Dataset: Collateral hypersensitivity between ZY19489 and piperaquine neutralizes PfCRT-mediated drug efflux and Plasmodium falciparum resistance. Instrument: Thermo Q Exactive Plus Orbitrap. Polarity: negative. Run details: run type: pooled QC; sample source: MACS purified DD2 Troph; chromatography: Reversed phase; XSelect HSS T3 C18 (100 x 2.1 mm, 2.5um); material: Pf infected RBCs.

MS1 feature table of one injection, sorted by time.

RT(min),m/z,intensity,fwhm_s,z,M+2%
19.59,361.243,9.0e4,9,-,-
19.59,361.214,8.2e4,34,-,-
19.59,357.248,7.9e4,13,-,-
19.59,402.229,7.0e4,5,-,-
19.59,278.213,6.6e4,3,-,-
19.59,403.260,6.5e4,10,-,-
19.59,443.313,6.3e4,3,-,-
19.60,325.250,4.3e5,5,1,-
19.60,391.274,4.1e5,5,1,31
19.60,268.156,2.2e5,6,-,-
19.60,250.181,1.7e5,7,-,-
19.60,356.200,1.1e5,3,-,-
19.60,420.240,1.0e5,23,-,-
19.60,369.247,7.3e4,10,-,-
19.60,537.391,7.2e4,7,-,-
19.60,429.317,6.4e4,10,-,-
19.61,378.229,2.8e5,64,-,-
19.61,346.260,2.7e5,5,-,-
19.61,592.542,2.0e5,3,-,-
19.61,362.217,2.0e5,4,-,-
19.61,349.214,1.5e5,6,-,-
19.61,418.293,1.1e5,4,-,-
19.61,608.538,1.0e5,3,-,-
19.61,412.234,8.5e4,49,-,-
19.61,740.511,7.1e4,3,-,-
19.62,501.277,4.7e5,6,-,-
19.62,367.247,3.7e5,4,-,-
19.62,408.310,3.6e5,6,1,-
19.62,500.280,3.4e5,6,-,-
19.62,723.565,3.0e5,4,1,-
19.62,609.522,2.4e5,5,1,-
19.62,647.537,2.3e5,4,1,-
19.62,545.283,2.3e5,6,-,-
19.62,637.454,1.9e5,5,-,-
19.62,625.517,1.8e5,4,-,-
19.62,422.295,1.6e5,6,-,-
19.62,716.535,1.4e5,5,1,-
19.62,624.460,1.3e5,4,-,-
19.62,499.284,1.1e5,5,-,-
19.62,648.460,1.1e5,5,-,-
19.62,663.470,1.1e5,7,-,-
19.62,515.292,1.1e5,4,-,-
19.62,361.221,9.7e4,4,-,-
19.62,433.334,9.4e4,5,-,-
19.62,543.291,9.4e4,5,-,-
19.62,611.538,9.2e4,5,-,-
19.62,583.506,8.7e4,2,-,-
19.62,406.243,8.6e4,14,-,-
19.62,633.497,8.6e4,2,-,-
19.62,607.506,8.6e4,4,-,-
19.62,595.506,8.5e4,5,-,-
19.62,675.602,8.2e4,3,-,-
19.62,298.239,7.7e4,21,-,-
19.62,709.512,7.3e4,3,-,-
19.62,555.474,7.0e4,3,-,-
19.62,372.312,6.9e4,4,-,-
19.62,485.433,6.6e4,3,-,-
19.63,594.412,6.6e4,4,-,-
19.64,668.486,2.3e5,4,1,-
19.64,716.556,1.0e5,4,-,-
19.64,664.454,8.9e4,4,-,-
19.65,357.276,6.0e5,6,1,-
19.65,716.486,6.0e5,4,1,-
19.65,344.223,5.4e5,8,1,-
19.65,430.256,4.1e5,6,-,-
19.65,449.264,4.1e5,6,1,-
19.65,398.210,4.1e5,7,-,-
19.65,667.502,4.0e5,6,1,-
19.65,666.470,3.5e5,6,1,-
19.65,471.292,2.8e5,6,-,-
19.65,652.492,2.8e5,5,1,-
19.65,386.328,2.6e5,5,-,-
19.65,576.402,2.6e5,4,1,-
19.65,403.237,2.6e5,6,-,-
19.65,690.507,2.4e5,4,-,-
19.65,544.287,2.0e5,6,-,-
19.65,388.330,1.7e5,5,-,-
19.65,719.533,1.6e5,5,-,-
19.65,325.222,1.6e5,8,-,-
19.65,757.510,1.6e5,3,-,-
19.65,721.549,1.6e5,5,1,-
19.65,636.460,1.5e5,6,-,-
19.65,688.491,1.4e5,5,-,-
19.65,665.523,1.3e5,3,-,-
19.65,400.207,1.3e5,6,-,-
19.65,487.300,1.2e5,5,-,-
19.65,543.224,1.2e5,4,-,-
19.65,718.503,1.1e5,5,-,-
19.65,634.481,1.1e5,5,-,-
19.65,502.281,1.1e5,5,-,-
19.65,333.231,1.1e5,5,-,-
19.65,665.486,1.0e5,5,-,-
19.65,649.554,1.0e5,4,-,-
19.65,390.331,8.5e4,4,-,-
19.65,425.230,8.4e4,7,-,-
19.65,527.479,8.2e4,3,-,-
19.65,526.495,7.8e4,5,-,-
19.65,691.501,7.5e4,4,-,-
19.65,431.273,7.3e4,3,-,-
19.65,692.486,7.0e4,3,-,-
19.65,467.185,6.9e4,3,-,-
19.65,429.278,6.6e4,4,-,-
19.66,662.585,4.7e5,4,1,-
19.66,336.291,2.2e5,5,-,-
19.66,568.433,1.2e5,4,-,-
19.67,274.181,6.4e4,4,-,-
19.68,367.310,1.8e5,5,-,-
19.68,386.192,8.2e4,5,-,-
19.68,593.527,7.4e4,5,-,-
19.69,320.223,6.2e5,7,1,-
19.69,703.539,3.4e5,5,1,-
19.69,260.187,2.8e5,5,-,-
19.69,265.192,2.8e5,18,-,-
19.69,384.195,2.3e5,6,-,-
19.69,441.406,1.5e5,5,-,-
19.69,461.182,1.1e5,5,-,-
19.69,399.214,1.1e5,11,-,-
19.69,257.176,1.0e5,5,-,-
19.69,377.208,8.1e4,5,-,-
19.69,371.327,7.3e4,5,-,-
19.69,251.177,7.3e4,8,-,-
19.69,495.260,6.6e4,2,-,-
19.70,484.412,8.5e4,5,-,-
19.70,426.323,7.5e4,7,-,-
19.71,359.292,4.0e5,6,1,-
19.71,383.263,3.2e5,11,-,-
19.71,263.213,2.9e5,5,-,-
19.71,262.181,2.6e5,8,-,-
19.71,398.266,1.3e5,6,-,-
19.71,578.418,1.2e5,9,-,-
19.71,430.301,8.3e4,6,-,-
19.71,400.290,8.3e4,12,-,-
19.71,291.160,7.1e4,3,-,-
19.71,336.182,6.6e4,7,-,-
19.71,396.323,6.4e4,3,-,-
19.72,385.271,6.3e5,14,1,-
19.72,323.234,3.6e5,6,1,-
19.72,410.339,2.9e5,5,1,-
19.72,536.371,2.2e5,5,1,-
19.72,384.276,2.1e5,6,-,-
19.72,395.256,1.9e5,59,-,-
19.72,636.533,1.9e5,6,1,-
19.72,373.244,1.6e5,6,-,-
19.72,608.428,1.6e5,4,-,-
19.72,404.227,1.6e5,6,-,-
19.72,301.250,1.5e5,6,-,-
19.72,304.192,1.5e5,8,-,-
19.72,359.212,1.5e5,6,-,-
19.72,250.153,1.4e5,4,-,-
19.72,411.251,1.1e5,46,-,-
19.72,467.349,1.0e5,6,-,-
19.72,609.460,8.6e4,3,-,-
19.72,403.231,8.1e4,3,-,-
19.72,404.263,7.8e4,11,-,-
19.72,374.217,7.8e4,11,-,-
19.72,292.156,7.0e4,4,-,-
19.72,457.401,6.7e4,8,-,-
19.72,388.250,6.5e4,4,-,-
19.73,349.250,5.7e5,8,1,-
19.73,372.214,4.8e5,5,-,-
19.73,280.180,4.2e5,5,1,-
19.73,294.208,3.6e5,8,1,59
19.73,279.160,2.1e5,5,-,-
19.73,339.266,1.7e5,9,-,-
19.73,405.259,1.3e5,13,-,-
19.73,413.339,1.2e5,14,-,-
19.73,437.266,1.0e5,69,-,-
19.73,313.221,9.9e4,8,-,-
19.73,469.328,8.5e4,6,-,-
19.73,293.140,8.1e4,3,-,-
19.73,410.275,7.8e4,38,-,-
19.73,304.156,7.4e4,5,-,-
19.73,481.292,7.3e4,11,-,-
19.73,343.297,7.2e4,3,-,-
19.73,366.248,7.2e4,34,-,-
19.73,381.312,6.9e4,14,-,-
19.73,274.166,6.5e4,14,-,-
19.74,286.203,3.8e5,6,-,-
19.74,355.297,3.7e5,6,1,-
19.74,316.229,1.9e5,6,-,-
19.74,470.397,1.6e5,10,-,-
19.74,331.180,1.3e5,9,-,-
19.74,418.292,1.3e5,6,-,-
19.74,388.233,1.2e5,6,-,-
19.74,375.242,1.1e5,15,-,-
19.74,592.433,1.0e5,3,-,-
19.74,445.271,7.1e4,14,-,-
19.75,661.553,1.1e5,5,-,-
19.75,375.229,8.5e4,14,-,-
19.75,367.225,7.9e4,10,-,-
19.75,514.285,7.5e4,3,-,-
19.75,258.171,7.3e4,6,-,-
19.75,283.239,7.0e4,8,-,-
19.75,356.317,6.7e4,3,-,-
19.76,385.179,1.7e5,5,-,-
19.76,644.465,9.7e4,3,-,-
19.76,356.264,6.9e4,19,-,-
19.77,449.150,4.9e5,5,1,-
19.77,370.216,3.6e5,5,1,-
19.77,332.223,3.2e5,12,1,-
19.77,440.264,2.4e5,6,-,-
19.77,373.235,2.3e5,6,-,-
19.77,385.227,1.7e5,9,-,-
19.77,369.312,1.5e5,9,-,-
19.77,372.195,7.5e4,5,-,-
19.77,387.251,7.4e4,8,-,-
19.77,443.349,7.2e4,6,-,-
19.77,380.292,6.9e4,6,-,-
19.77,319.216,6.5e4,5,-,-
19.78,371.255,3.7e5,19,1,-
19.78,396.240,2.5e5,24,1,-
19.78,358.316,2.2e5,5,-,-
19.78,302.234,2.2e5,10,-,-
19.78,494.397,1.5e5,5,-,-
19.78,413.266,1.5e5,44,-,-
19.78,439.267,9.5e4,5,-,-
19.78,397.235,9.5e4,54,-,-
19.78,542.367,6.8e4,3,-,-
19.79,364.250,5.2e5,10,1,-
19.79,256.228,3.7e5,5,-,-
19.79,392.209,3.4e5,5,1,-
19.79,336.218,3.4e5,28,1,-
19.79,305.209,2.8e5,5,-,-
19.79,322.239,2.4e5,17,-,-
19.79,296.223,2.1e5,6,-,-
19.79,318.229,1.6e5,8,-,-
19.79,253.217,1.3e5,17,-,-
19.79,325.203,9.8e4,14,-,-
19.79,416.302,6.4e4,3,-,-
19.79,347.234,1.8e5,34,-,-
19.79,292.205,1.6e5,5,-,-
19.79,435.270,1.3e5,4,-,-
19.79,408.323,1.1e5,5,-,-
19.79,415.354,1.0e5,6,-,-
19.79,434.273,8.5e4,5,-,-
19.79,293.224,8.4e4,9,-,-
19.79,281.187,7.7e4,13,-,-
19.80,283.264,2.5e5,43,-,-
19.80,650.991,1.1e5,3,-,-
19.80,423.251,9.9e4,59,-,-
19.80,345.276,7.3e4,9,-,-
19.81,285.126,5.2e5,4,1,-
19.81,335.211,3.8e5,14,-,-
19.81,418.260,3.4e5,6,1,-
19.81,358.239,2.1e5,5,-,-
19.81,323.271,1.9e5,6,-,-
19.81,394.216,1.7e5,5,1,-
19.81,393.349,1.7e5,6,-,-
19.81,425.266,1.6e5,49,-,-
19.81,340.228,1.3e5,5,-,-
19.81,478.318,1.2e5,9,-,-
19.81,428.266,1.1e5,12,-,-
19.81,328.169,1.0e5,3,-,-
19.81,294.219,1.0e5,5,-,-
19.81,429.326,7.5e4,3,-,-
19.81,343.213,6.9e4,2,-,-
19.81,341.209,6.7e4,14,-,-
19.81,375.279,6.6e4,6,-,-
19.82,316.169,2.3e5,5,-,-
19.82,307.203,1.6e5,6,-,-
19.82,265.145,1.4e5,5,-,-
19.82,431.313,1.4e5,13,-,-
19.82,283.111,1.3e5,3,-,-
19.82,361.227,1.1e5,10,-,-
19.82,407.269,1.1e5,15,-,-
19.82,951.257,1.0e5,7,1,-
19.82,317.245,9.5e4,4,-,-
19.82,306.185,9.3e4,10,-,-
19.82,405.240,7.8e4,15,-,-
19.82,345.240,7.7e4,7,-,-
19.82,318.166,7.7e4,3,-,-
19.82,426.298,7.2e4,5,-,-
19.82,345.219,7.1e4,14,-,-
19.82,491.313,6.9e4,5,-,-
19.82,523.339,6.7e4,4,-,-
19.83,275.187,4.6e5,6,-,-
19.83,365.197,2.5e5,5,-,-
19.83,386.255,1.5e5,26,-,-
19.83,467.266,1.4e5,5,-,-
19.83,526.496,1.3e5,5,-,-
19.83,276.197,9.3e4,7,-,-
19.83,419.233,8.0e4,3,-,-
19.83,426.287,6.6e4,5,-,-
19.84,251.153,5.9e5,5,1,-
19.84,330.184,5.6e5,5,1,31
19.84,464.302,3.6e5,5,1,-
19.84,384.240,2.9e5,8,1,-
19.84,362.282,2.6e5,6,-,-
19.84,449.174,2.4e5,5,-,-
19.84,389.245,1.3e5,15,-,-
19.84,398.274,8.2e4,12,-,-
19.84,352.269,8.0e4,13,-,-
19.84,448.271,8.0e4,34,-,-
19.85,459.203,3.5e5,5,1,-
19.85,338.234,3.3e5,40,1,-
19.85,390.229,1.9e5,21,-,-
19.85,607.506,1.7e5,6,-,-
19.85,431.221,1.4e5,5,-,-
19.85,362.245,1.1e5,6,-,-
19.85,283.203,8.2e4,16,-,-
19.85,376.233,8.1e4,4,-,-
19.85,331.173,8.0e4,72,-,-
19.85,452.266,7.8e4,30,-,-
19.85,401.222,7.8e4,5,-,-
19.85,497.324,7.4e4,10,-,-
19.85,451.171,7.3e4,3,-,-
19.85,440.321,6.6e4,6,-,-
19.86,284.223,5.2e5,6,1,-
19.86,621.522,4.6e5,4,1,-
19.86,255.197,1.3e5,7,-,-
19.86,463.282,1.1e5,36,-,-
19.86,307.155,9.9e4,5,-,-
19.86,429.334,7.6e4,17,-,-
19.86,394.271,7.0e4,13,-,-
19.86,295.155,6.6e4,2,-,-
19.86,438.306,6.5e4,4,-,-
19.86,400.271,6.3e4,19,-,-
19.87,740.512,5.9e5,5,1,-
19.87,431.335,5.2e5,6,1,39
19.87,262.145,3.0e5,5,-,-
19.87,329.216,1.9e5,6,-,-
19.87,373.227,1.4e5,6,-,-
19.87,509.360,1.2e5,8,-,-
19.87,358.216,1.1e5,20,-,-
19.87,419.256,9.9e4,59,-,-
19.87,281.176,9.7e4,7,-,-
19.87,650.476,6.7e4,8,-,-
19.87,401.266,6.6e4,16,-,-
19.87,495.308,6.5e4,5,-,-
19.88,290.176,3.2e5,14,-,-
19.88,653.621,2.8e5,4,1,-
19.88,595.506,1.9e5,4,-,-
19.88,422.295,1.6e5,5,-,-
19.88,304.169,1.3e5,5,-,-
19.88,611.539,1.3e5,3,-,-
19.88,636.533,1.1e5,4,-,-
19.88,649.554,9.4e4,3,-,-
19.88,446.347,9.3e4,3,-,-
19.88,510.228,9.2e4,3,-,-
19.88,349.190,6.5e4,3,-,-
19.89,277.145,5.8e5,5,1,-
19.89,457.402,5.1e5,5,1,-
19.89,408.310,4.1e5,5,1,-
19.89,433.357,1.5e5,4,-,-
19.89,597.522,1.5e5,3,-,-
19.89,430.293,1.5e5,5,-,-
19.89,392.317,1.2e5,10,-,-
19.89,460.324,1.1e5,2,-,-
19.89,430.338,8.0e4,3,-,-
19.89,431.256,7.3e4,15,-,-
19.90,403.274,5.3e5,5,-,-
19.90,439.354,5.3e5,11,1,-
19.90,265.181,4.1e5,5,1,-
19.90,427.318,3.8e5,5,1,-
19.90,365.245,3.7e5,52,1,-
19.90,346.203,2.8e5,6,1,-
19.90,425.339,2.7e5,11,1,-
19.90,543.363,2.6e5,5,-,-
19.90,515.368,2.6e5,9,-,-
19.90,542.367,1.5e5,4,-,-
19.90,405.271,1.5e5,6,-,-
19.90,311.187,1.3e5,5,-,-
19.90,514.372,1.2e5,9,-,-
19.90,329.209,1.2e5,6,-,-
19.90,350.174,9.8e4,7,-,-
19.90,443.386,8.8e4,6,-,-
19.90,386.328,8.6e4,4,-,-
19.90,377.258,8.4e4,7,-,-
19.90,321.195,8.0e4,9,-,-
19.90,664.491,7.8e4,3,-,-
19.90,372.195,7.1e4,2,-,-
19.91,373.271,4.8e5,7,1,-
19.91,487.301,4.4e5,5,1,-
19.91,372.276,3.0e5,5,-,-
19.91,351.224,2.3e5,5,-,-
19.91,328.250,2.1e5,7,-,-
19.91,486.304,2.1e5,5,-,-
19.91,342.265,1.4e5,7,-,-
19.91,662.585,1.4e5,5,-,-
19.91,463.337,1.3e5,3,-,-
19.91,376.245,1.2e5,3,-,-
19.91,422.275,1.2e5,9,-,-
19.91,356.317,8.9e4,5,-,-
19.91,251.165,8.7e4,9,-,-
19.91,277.192,8.7e4,10,-,-
19.91,417.253,7.5e4,10,-,-
19.94,421.271,4.5e5,7,-,-
19.94,314.234,3.7e5,7,1,-
19.94,263.213,3.4e5,5,-,-
19.94,557.490,2.8e5,3,1,-
19.94,544.433,1.9e5,3,-,-
19.94,499.376,1.8e5,5,-,-
19.94,531.402,1.5e5,5,-,-
19.94,553.423,1.4e5,5,-,-
19.94,383.283,1.2e5,5,-,-
19.94,540.402,1.2e5,5,-,-
19.94,413.274,8.6e4,9,-,-
19.94,579.473,7.4e4,2,-,-
19.94,290.190,7.2e4,3,-,-
19.95,312.180,5.8e5,6,1,-
